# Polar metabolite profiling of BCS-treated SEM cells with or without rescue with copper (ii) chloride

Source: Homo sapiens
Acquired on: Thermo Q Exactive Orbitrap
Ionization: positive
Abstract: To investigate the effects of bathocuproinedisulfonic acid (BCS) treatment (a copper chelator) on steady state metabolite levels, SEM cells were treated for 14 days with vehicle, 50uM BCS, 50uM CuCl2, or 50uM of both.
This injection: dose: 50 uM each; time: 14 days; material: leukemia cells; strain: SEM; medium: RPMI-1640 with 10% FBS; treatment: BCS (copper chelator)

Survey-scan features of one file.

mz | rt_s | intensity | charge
302.052 | 489 | 2.7e5 | -
306.014 | 489 | 2.6e5 | -
382.069 | 489 | 2.3e5 | -
471.112 | 489 | 2.1e5 | -
159.186 | 489 | 2.1e5 | -
305.110 | 489 | 2.0e5 | -
386.130 | 489 | 1.4e5 | -
288.084 | 489 | 1.1e5 | -
177.055 | 489 | 1.0e5 | -
226.071 | 489 | 1.0e5 | -
186.076 | 491 | 6.1e5 | -
140.071 | 491 | 4.1e5 | -
413.061 | 491 | 4.0e5 | -
366.114 | 491 | 2.6e5 | -
325.030 | 491 | 1.7e5 | -
379.100 | 491 | 1.3e5 | -
192.038 | 491 | 1.2e5 | -
285.013 | 492 | 5.9e5 | -
98.984 | 492 | 5.1e5 | -
349.090 | 492 | 2.7e5 | -
569.060 | 492 | 2.5e5 | -
291.021 | 492 | 1.8e5 | -
228.098 | 492 | 1.8e5 | -
140.011 | 492 | 1.6e5 | -
279.118 | 492 | 1.5e5 | -
178.071 | 494 | 5.8e5 | -
160.060 | 494 | 4.2e5 | -
297.097 | 494 | 3.7e5 | -
235.092 | 494 | 3.4e5 | -
227.103 | 494 | 3.3e5 | -
221.042 | 494 | 3.1e5 | -
245.113 | 494 | 2.5e5 | -
213.094 | 494 | 2.4e5 | -
283.042 | 494 | 2.1e5 | -
158.081 | 494 | 2.1e5 | -
658.062 | 494 | 1.9e5 | -
254.069 | 494 | 1.8e5 | -
351.027 | 494 | 1.7e5 | -
345.080 | 494 | 1.6e5 | -
290.086 | 494 | 1.4e5 | -
